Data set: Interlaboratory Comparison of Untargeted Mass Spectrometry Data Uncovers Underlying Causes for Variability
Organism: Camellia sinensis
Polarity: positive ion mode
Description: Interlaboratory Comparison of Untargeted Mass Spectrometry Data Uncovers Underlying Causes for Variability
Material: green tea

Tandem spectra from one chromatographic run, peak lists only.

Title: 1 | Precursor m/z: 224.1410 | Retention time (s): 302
|m/z|RA|
|---|---|
|58.065|30|
|60.080|40|
|79.056|81|
|93.070|299|
|97.970|63|
|99.969|32|
|101.950|271|
|119.051|55|
|121.065|287|
|122.069|46|
|137.965|43|
|138.971|25|
|141.933|21|
|141.962|30|
|142.928|36|
|142.973|26|
|142.983|31|
|165.055|1000|
|166.057|78|
END

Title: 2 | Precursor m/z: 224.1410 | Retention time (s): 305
|m/z|RA|
|---|---|
|58.066|22|
|60.080|37|
|79.055|59|
|91.055|30|
|93.070|303|
|94.073|31|
|97.968|38|
|101.951|218|
|119.049|67|
|121.065|215|
|122.067|33|
|137.964|23|
|141.957|34|
|142.977|44|
|149.021|23|
|165.055|1000|
|166.057|48|
END

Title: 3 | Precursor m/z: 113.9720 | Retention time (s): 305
|m/z|RA|
|---|---|
|58.066|1000|
|72.937|170|
|73.003|188|
|77.039|410|
|91.057|290|
|97.060|250|
END

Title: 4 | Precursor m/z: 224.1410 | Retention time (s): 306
|m/z|RA|
|---|---|
|58.064|34|
|79.055|88|
|93.071|423|
|97.971|34|
|99.970|30|
|101.951|273|
|119.050|48|
|121.065|277|
|122.068|80|
|138.973|26|
|140.970|21|
|141.937|37|
|165.056|1000|
|166.059|59|
|182.962|26|
END

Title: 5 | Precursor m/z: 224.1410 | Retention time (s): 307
|m/z|RA|
|---|---|
|58.065|39|
|60.080|35|
|79.055|67|
|91.054|26|
|93.070|361|
|94.076|20|
|97.970|46|
|101.950|230|
|119.052|63|
|121.065|369|
|122.069|38|
|138.960|20|
|138.972|24|
|141.937|39|
|141.961|24|
|142.977|35|
|154.026|26|
|165.055|1000|
|166.061|101|
|167.061|32|
|179.097|21|
|182.965|39|
END

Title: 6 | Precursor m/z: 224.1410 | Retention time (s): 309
|m/z|RA|
|---|---|
|58.065|23|
|60.080|40|
|79.054|73|
|93.071|330|
|94.075|21|
|97.972|54|
|99.967|34|
|101.951|187|
|119.049|51|
|120.054|24|
|121.066|265|
|122.070|31|
|137.962|25|
|138.970|20|
|142.977|43|
|165.055|1000|
|166.059|135|
|205.023|21|
END

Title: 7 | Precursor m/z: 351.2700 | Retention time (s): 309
|m/z|RA|
|---|---|
|93.072|63|
|103.077|169|
|105.069|114|
|109.065|71|
|111.080|62|
|119.087|120|
|131.092|119|
|133.102|188|
|135.118|209|
|147.120|186|
|149.097|82|
|149.135|218|
|159.116|150|
|161.136|323|
|171.120|113|
|175.146|111|
|185.135|79|
|193.119|67|
|204.010|63|
|213.161|64|
|231.216|89|
|238.036|72|
|241.198|314|
|259.206|1000|
|260.205|249|
|335.136|87|
|335.208|76|
|338.922|105|
END

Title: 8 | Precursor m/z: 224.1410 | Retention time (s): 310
|m/z|RA|
|---|---|
|67.052|21|
|79.055|80|
|93.071|313|
|97.971|41|
|101.951|180|
|119.052|45|
|121.065|276|
|137.965|39|
|138.975|32|
|141.936|21|
|141.959|45|
|142.977|31|
|165.055|1000|
|166.062|107|
|182.128|22|
|182.965|29|
|187.132|59|
END

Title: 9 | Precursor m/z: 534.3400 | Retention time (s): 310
|m/z|RA|
|---|---|
|104.108|231|
|105.116|23|
|184.074|564|
|258.112|30|
|492.169|28|
|498.299|143|
|516.310|1000|
|517.312|265|
|518.320|45|
END

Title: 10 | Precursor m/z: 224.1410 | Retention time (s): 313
|m/z|RA|
|---|---|
|58.065|52|
|60.082|29|
|77.039|32|
|79.055|85|
|91.055|32|
|93.070|268|
|95.085|35|
|97.968|49|
|101.950|243|
|109.104|21|
|119.052|61|
|121.067|351|
|137.965|28|
|138.974|32|
|141.959|39|
|165.055|1000|
|166.062|99|
|169.120|48|
|182.126|35|
|182.956|26|
|182.965|26|
|186.131|55|
|187.131|653|
END

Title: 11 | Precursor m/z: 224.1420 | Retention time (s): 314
|m/z|RA|
|---|---|
|58.064|20|
|60.080|36|
|79.054|76|
|91.055|34|
|93.070|298|
|97.970|38|
|101.949|199|
|109.102|24|
|119.050|41|
|121.065|317|
|122.068|40|
|137.964|26|
|138.971|45|
|141.956|22|
|142.972|32|
|165.055|1000|
|166.060|88|
|182.962|30|
|187.133|62|
END

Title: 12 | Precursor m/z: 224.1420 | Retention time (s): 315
|m/z|RA|
|---|---|
|58.066|43|
|60.080|20|
|79.056|40|
|91.053|39|
|93.071|394|
|94.073|34|
|97.969|40|
|99.969|30|
|101.950|224|
|119.053|47|
|121.066|288|
|122.068|32|
|137.963|21|
|141.961|35|
|142.976|70|
|165.055|1000|
|166.059|169|
|167.185|22|
|178.121|25|
|182.957|26|
END

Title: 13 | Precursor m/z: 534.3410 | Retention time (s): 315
|m/z|RA|
|---|---|
|104.107|277|
|184.073|433|
|185.079|48|
|368.453|20|
|498.294|104|
|499.300|35|
|516.308|1000|
|517.311|335|
|518.315|67|
|534.334|26|
END

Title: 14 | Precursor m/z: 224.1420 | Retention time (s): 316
|m/z|RA|
|---|---|
|58.066|38|
|79.056|30|
|91.053|27|
|93.071|300|
|95.085|20|
|99.968|23|
|101.950|193|
|119.051|44|
|121.065|301|
|122.068|25|
|137.965|28|
|141.932|22|
|165.055|1000|
|166.059|110|
END

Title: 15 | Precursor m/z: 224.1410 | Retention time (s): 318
|m/z|RA|
|---|---|
|58.065|23|
|79.055|77|
|93.070|371|
|95.084|37|
|97.970|50|
|99.972|21|
|101.951|163|
|109.104|25|
|119.049|45|
|121.066|292|
|137.963|59|
|138.972|39|
|139.976|22|
|141.934|37|
|142.976|61|
|165.056|1000|
|166.059|84|
|175.142|27|
END

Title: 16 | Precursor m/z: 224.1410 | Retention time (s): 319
|m/z|RA|
|---|---|
|58.064|56|
|60.079|21|
|79.055|109|
|91.055|27|
|93.070|414|
|95.085|31|
|97.969|24|
|99.969|31|
|101.950|193|
|109.100|21|
|119.049|63|
|121.065|387|
|122.071|30|
|137.968|20|
|138.970|44|
|142.978|48|
|143.964|24|
|165.055|1000|
|166.060|109|
|182.964|26|
END

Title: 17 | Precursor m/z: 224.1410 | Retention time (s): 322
|m/z|RA|
|---|---|
|58.065|41|
|60.081|27|
|79.054|63|
|91.054|47|
|93.070|275|
|94.074|50|
|95.085|31|
|97.968|41|
|101.950|284|
|119.051|54|
|121.065|364|
|122.067|31|
|138.972|28|
|141.960|48|
|165.055|1000|
|166.058|101|
|175.150|22|
|182.961|44|
|207.031|39|
END

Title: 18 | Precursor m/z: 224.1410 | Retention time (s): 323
|m/z|RA|
|---|---|
|58.064|62|
|79.055|68|
|91.055|64|
|93.070|330|
|94.072|20|
|95.085|23|
|97.104|23|
|97.969|54|
|101.951|238|
|119.050|21|
|121.065|246|
|122.069|39|
|137.964|26|
|138.974|41|
|141.959|21|
|142.976|43|
|165.056|1000|
|166.060|114|
|175.150|28|
|182.960|29|
|207.033|172|
|208.034|45|
|209.029|36|
END

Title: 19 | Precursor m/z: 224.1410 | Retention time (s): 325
|m/z|RA|
|---|---|
|58.066|27|
|60.081|35|
|79.054|129|
|93.071|320|
|97.968|32|
|101.950|225|
|119.052|49|
|121.064|318|
|122.065|28|
|122.072|38|
|137.964|54|
|138.972|22|
|140.974|25|
|142.976|40|
|154.049|22|
|165.054|1000|
|166.058|100|
|182.966|22|
|207.032|139|
|207.047|24|
END

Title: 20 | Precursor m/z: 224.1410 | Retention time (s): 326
|m/z|RA|
|---|---|
|58.065|34|
|60.081|22|
|79.055|101|
|91.056|63|
|93.071|351|
|97.971|76|
|99.970|56|
|100.111|22|
|101.951|308|
|121.066|344|
|122.067|32|
|137.958|25|
|138.972|35|
|141.936|30|
|142.978|34|
|143.065|21|
|165.056|1000|
|166.059|146|
|166.097|27|
|182.962|21|
|195.051|39|
|207.032|64|
|208.037|24|
END

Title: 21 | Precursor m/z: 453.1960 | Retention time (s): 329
|m/z|RA|
|---|---|
|111.045|54|
|149.025|57|
|155.071|1000|
|156.075|76|
|173.084|25|
|193.050|388|
|194.053|50|
|237.076|480|
|238.082|49|
|281.102|184|
|282.103|32|
|347.115|33|
|365.123|130|
|366.135|21|
|409.151|753|
|410.154|191|
|411.151|31|
END

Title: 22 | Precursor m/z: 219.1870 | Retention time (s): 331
|m/z|RA|
|---|---|
|92.051|64|
|118.923|47|
|119.050|143|
|121.104|55|
|134.964|55|
|136.931|260|
|159.108|47|
|161.094|47|
|161.138|40|
|163.040|57|
|178.125|194|
|203.144|1000|
|204.148|174|
END

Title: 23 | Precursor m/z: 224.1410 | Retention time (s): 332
|m/z|RA|
|---|---|
|61.039|37|
|83.086|82|
|93.070|92|
|100.113|1000|
|101.116|72|
|101.950|47|
|121.066|75|
|143.118|325|
|144.121|42|
|165.055|274|
|166.060|24|
END

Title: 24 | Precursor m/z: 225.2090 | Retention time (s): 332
|m/z|RA|
|---|---|
|61.040|36|
|83.086|103|
|93.069|36|
|100.112|1000|
|101.116|82|
|101.951|38|
|121.065|36|
|143.118|361|
|144.122|34|
|165.055|110|
END

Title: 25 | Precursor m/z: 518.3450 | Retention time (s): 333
|m/z|RA|
|---|---|
|86.095|32|
|104.108|635|
|105.112|24|
|184.074|1000|
|185.069|29|
|185.081|26|
|246.150|21|
|258.109|49|
|366.174|30|
|421.280|20|
|445.175|21|
|500.312|184|
|501.321|91|
END

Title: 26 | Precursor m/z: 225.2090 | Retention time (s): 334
|m/z|RA|
|---|---|
|61.040|37|
|79.056|25|
|83.085|110|
|93.071|142|
|100.112|1000|
|101.115|61|
|101.950|117|
|121.065|123|
|143.118|356|
|165.055|377|
|166.059|68|
END

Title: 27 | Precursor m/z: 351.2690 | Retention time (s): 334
|m/z|RA|
|---|---|
|81.069|34|
|93.072|54|
|95.086|65|
|105.072|53|
|107.087|42|
|109.102|35|
|119.085|83|
|121.102|125|
|131.085|47|
|133.102|129|
|135.118|91|
|145.102|83|
|147.117|172|
|149.133|166|
|159.117|87|
|161.133|166|
|163.149|38|
|171.121|55|
|173.135|49|
|175.148|56|
|179.144|41|
|185.133|65|
|231.211|104|
|241.196|193|
|242.201|39|
|259.206|1000|
|260.209|205|
|277.215|38|
END

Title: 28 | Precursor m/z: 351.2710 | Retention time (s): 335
|m/z|RA|
|---|---|
|81.070|36|
|93.071|89|
|95.087|48|
|105.072|36|
|107.085|47|
|119.089|78|
|121.101|113|
|133.101|122|
|135.116|163|
|145.104|63|
|147.118|253|
|149.132|127|
|159.117|95|
|161.134|296|
|163.148|55|
|171.117|90|
|173.136|92|
|175.147|131|
|179.146|42|
|185.131|85|
|231.213|73|
|241.196|251|
|242.198|82|
|259.206|1000|
|260.210|210|
|261.221|42|
|277.208|30|
|277.223|32|
END

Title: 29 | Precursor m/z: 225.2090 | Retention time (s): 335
|m/z|RA|
|---|---|
|61.040|38|
|79.054|64|
|83.085|141|
|91.054|32|
|93.070|323|
|94.074|32|
|100.112|1000|
|101.113|33|
|101.950|409|
|121.065|189|
|121.081|24|
|122.070|59|
|142.975|53|
|143.118|347|
|165.056|915|
|166.059|294|
END

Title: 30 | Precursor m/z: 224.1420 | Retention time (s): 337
|m/z|RA|
|---|---|
|58.064|36|
|79.056|66|
|83.087|48|
|91.058|26|
|93.070|282|
|97.968|37|
|99.970|32|
|100.112|273|
|101.950|183|
|119.050|45|
|121.065|248|
|138.973|30|
|141.936|35|
|142.974|50|
|143.118|119|
|165.056|1000|
|166.059|118|
END

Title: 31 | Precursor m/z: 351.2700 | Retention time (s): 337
|m/z|RA|
|---|---|
|81.070|46|
|95.088|67|
|107.086|73|
|109.101|44|
|119.084|54|
|121.101|133|
|131.087|37|
|133.101|127|
|135.119|140|
|143.084|37|
|145.100|75|
|147.117|224|
|149.133|115|
|159.118|121|
|161.134|282|
|163.149|74|
|171.117|68|
|173.132|64|
|175.151|130|
|185.132|132|
|199.151|44|
|217.198|39|
|231.174|59|
|231.211|70|
|241.195|310|
|242.200|38|
|259.207|1000|
|260.207|177|
END

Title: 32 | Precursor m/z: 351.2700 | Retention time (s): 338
|m/z|RA|
|---|---|
|81.070|51|
|107.085|76|
|109.101|49|
|119.086|102|
|121.102|93|
|131.086|56|
|133.102|181|
|135.119|141|
|145.105|40|
|147.117|250|
|149.133|117|
|157.103|58|
|159.117|102|
|161.133|267|
|162.136|50|
|163.149|56|
|171.118|65|
|173.133|82|
|175.149|136|
|185.135|91|
|199.147|42|
|213.163|47|
|231.212|94|
|241.194|337|
|242.198|45|
|259.206|1000|
|260.208|219|
|277.218|43|
END

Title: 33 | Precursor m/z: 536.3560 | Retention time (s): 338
|m/z|RA|
|---|---|
|104.107|222|
|184.074|385|
|185.078|31|
|495.126|54|
|500.312|110|
|501.313|37|
|518.324|1000|
|519.328|271|
|520.331|45|
END

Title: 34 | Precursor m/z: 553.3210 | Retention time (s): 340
|m/z|RA|
|---|---|
|85.024|23|
|104.108|216|
|107.086|24|
|125.096|27|
|131.049|49|
|184.074|1000|
|185.076|81|
|221.094|38|
|250.103|35|
|411.204|24|
|419.328|24|
|423.240|155|
|424.214|45|
|424.243|31|
|424.333|49|
|425.197|32|
|425.247|30|
|434.224|29|
|437.336|44|
|497.224|110|
|497.336|24|
|516.305|24|
|518.325|178|
|519.317|41|
|519.338|39|
|534.285|47|
|534.321|80|
|535.324|34|
END

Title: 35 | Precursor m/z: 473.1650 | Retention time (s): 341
|m/z|RA|
|---|---|
|149.023|93|
|150.030|24|
|193.051|36|
|341.064|200|
|342.069|54|
|385.093|404|
|386.094|70|
|387.097|22|
|429.118|1000|
|430.119|267|
|431.123|26|
END

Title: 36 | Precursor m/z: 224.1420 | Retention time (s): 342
|m/z|RA|
|---|---|
|79.055|66|
|93.071|315|
|100.112|150|
|101.952|166|
|119.050|47|
|121.066|269|
|141.934|20|
|142.975|31|
|143.118|90|
|165.055|1000|
|165.101|25|
|166.058|70|
|182.962|30|
END

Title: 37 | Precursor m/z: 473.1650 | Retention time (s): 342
|m/z|RA|
|---|---|
|93.076|191|
|121.103|123|
|179.144|132|
|193.046|132|
|201.157|135|
|206.110|155|
|235.172|266|
|297.218|137|
|301.200|123|
|335.250|162|
|335.264|229|
|351.137|316|
|380.186|162|
|385.090|408|
|386.093|158|
|386.115|184|
|409.359|137|
|427.345|367|
|427.364|187|
|428.360|266|
|429.117|1000|
|430.123|438|
|431.128|199|
|436.335|128|
|437.336|373|
|445.365|180|
|455.307|296|
|455.359|549|
END

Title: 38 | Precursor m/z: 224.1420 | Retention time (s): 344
|m/z|RA|
|---|---|
|58.066|38|
|60.080|48|
|79.055|86|
|83.085|38|
|91.054|41|
|93.070|299|
|94.075|35|
|97.970|22|
|100.114|166|
|101.951|191|
|107.088|27|
|119.050|70|
|121.065|320|
|137.962|44|
|138.972|30|
|143.119|44|
|155.092|23|
|165.055|1000|
|166.060|128|
END

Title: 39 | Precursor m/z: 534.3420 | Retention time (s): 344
|m/z|RA|
|---|---|
|83.050|23|
|104.107|639|
|105.112|25|
|125.093|27|
|171.108|31|
|173.132|24|
|184.049|40|
|184.074|1000|
|185.070|82|
|253.100|30|
|258.111|26|
|261.180|30|
|275.216|24|
|280.863|25|
|303.232|56|
|333.246|27|
|381.172|26|
|396.212|30|
|408.174|25|
|426.104|46|
|495.123|147|
|500.312|88|
|501.322|33|
|516.305|205|
|518.329|656|
|519.327|221|
|520.329|49|
|520.357|26|
END

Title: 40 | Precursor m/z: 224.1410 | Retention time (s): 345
|m/z|RA|
|---|---|
|58.065|42|
|60.081|23|
|79.055|97|
|83.084|25|
|91.056|66|
|93.070|297|
|99.971|22|
|100.114|165|
|101.951|197|
|119.052|51|
|121.066|275|
|137.966|28|
|138.972|45|
|141.936|32|
|143.121|21|
|165.055|1000|
|166.059|100|
|182.962|48|
END

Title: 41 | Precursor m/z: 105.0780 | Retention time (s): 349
|m/z|RA|
|---|---|
|70.067|328|
|77.042|655|
|79.021|426|
|79.054|567|
|81.034|220|
|88.075|655|
|91.052|1000|
|103.057|836|
END

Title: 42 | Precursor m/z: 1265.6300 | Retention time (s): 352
|m/z|RA|
|---|---|
|131.050|117|
|141.019|129|
|163.060|448|
|191.181|141|
|273.060|176|
|295.103|211|
|309.082|272|
|321.085|193|
|339.092|778|
|407.332|470|
|419.331|572|
|420.334|211|
|425.343|220|
|437.344|882|
|438.348|217|
|439.355|118|
|455.353|284|
|471.133|165|
|479.348|260|
|480.358|161|
|497.362|1000|
|498.365|339|
|515.373|366|
|516.374|137|
|537.370|152|
|555.382|234|
|613.372|190|
|673.393|273|
END

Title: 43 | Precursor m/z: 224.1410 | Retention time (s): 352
|m/z|RA|
|---|---|
|58.065|33|
|79.054|109|
|83.085|25|
|91.055|36|
|93.070|425|
|99.971|28|
|100.112|109|
|101.951|205|
|119.050|37|
|121.065|330|
|122.068|25|
|137.965|28|
|138.975|35|
|141.938|40|
|143.117|50|
|165.056|1000|
|166.061|119|
END

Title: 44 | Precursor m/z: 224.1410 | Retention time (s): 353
|m/z|RA|
|---|---|
|77.041|21|
|79.055|85|
|93.071|337|
|94.075|39|
|97.969|26|
|99.968|20|
|100.107|23|
|100.114|61|
|101.951|309|
|119.050|37|
|121.065|424|
|122.068|23|
|138.974|53|
|142.976|21|
|143.116|33|
|165.055|1000|
|166.060|111|
|181.996|21|
|207.036|31|
END

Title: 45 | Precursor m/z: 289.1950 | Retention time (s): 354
|m/z|RA|
|---|---|
|81.068|261|
|93.072|263|
|121.067|218|
|121.096|205|
|123.045|408|
|125.098|271|
|133.100|205|
|139.041|244|
|143.094|187|
|149.100|350|
|151.112|395|
|159.080|803|
|163.072|265|
|163.114|176|
|171.101|224|
|171.112|178|
|173.091|206|
|173.132|222|
|175.123|195|
|182.043|265|
|191.142|248|
|233.159|295|
|234.160|199|
|249.050|775|
|251.049|335|
|269.056|226|
|271.168|1000|
|275.197|785|
END

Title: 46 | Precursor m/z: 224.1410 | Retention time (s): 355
|m/z|RA|
|---|---|
|58.066|31|
|60.080|30|
|79.056|64|
|81.069|25|
|91.053|53|
|93.071|328|
|94.074|30|
|99.970|30|
|100.112|61|
|101.950|181|
|119.050|57|
|121.066|360|
|122.068|26|
|137.968|29|
|138.972|36|
|141.936|21|
|142.976|24|
|143.114|22|
|143.123|23|
|165.055|1000|
|166.058|101|
END

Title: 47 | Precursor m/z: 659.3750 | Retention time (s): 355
|m/z|RA|
|---|---|
|105.037|38|
|163.071|36|
|207.098|360|
|208.100|84|
|239.124|96|
|253.141|103|
|269.138|210|
|270.144|37|
|283.151|1000|
|284.151|222|
|301.023|39|
|315.173|100|
|329.184|52|
|329.200|64|
|333.191|56|
|345.184|156|
|359.203|320|
|360.204|81|
|377.039|57|
|401.320|37|
|411.075|42|
|419.333|120|
|420.327|93|
|449.177|43|
|569.104|66|
|597.322|268|
|598.315|36|
|619.408|47|
END

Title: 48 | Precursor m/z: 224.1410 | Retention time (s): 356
|m/z|RA|
|---|---|
|58.064|53|
|60.080|35|
|69.070|21|
|79.055|54|
|93.070|386|
|97.969|37|
|99.969|28|
|100.113|120|
|101.951|201|
|119.050|53|
|121.065|311|
|122.071|39|
|137.963|28|
|138.971|23|
|143.121|30|
|143.961|23|
|165.055|1000|
|166.058|50|
|182.960|27|
END

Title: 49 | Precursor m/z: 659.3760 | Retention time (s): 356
|m/z|RA|
|---|---|
|144.056|65|
|184.078|60|
|207.096|203|
|213.158|76|
|262.231|61|
|283.149|1000|
|284.155|224|
|301.021|80|
|311.053|55|
|315.176|140|
|329.188|83|
|345.184|97|
|359.195|85|
|359.208|209|
|377.039|73|
|395.845|77|
|419.326|114|
|421.336|56|
|476.230|81|
|519.077|90|
|527.107|74|
|537.132|106|
|538.121|72|
|551.323|76|
|597.323|56|
|598.333|73|
|616.159|60|
|630.673|65|
END

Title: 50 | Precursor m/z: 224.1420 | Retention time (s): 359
|m/z|RA|
|---|---|
|58.067|23|
|60.082|34|
|77.037|26|
|79.054|64|
|91.055|35|
|93.070|297|
|94.073|40|
|97.967|22|
|99.969|36|
|100.114|53|
|101.949|224|
|119.051|49|
|121.066|251|
|122.071|23|
|137.962|24|
|141.934|26|
|142.977|31|
|165.055|1000|
|166.058|100|
|182.959|40|
END

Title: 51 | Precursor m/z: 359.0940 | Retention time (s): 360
|m/z|RA|
|---|---|
|131.085|47|
|313.029|58|
|328.056|641|
|329.059|200|
|344.053|1000|
|345.051|184|
END
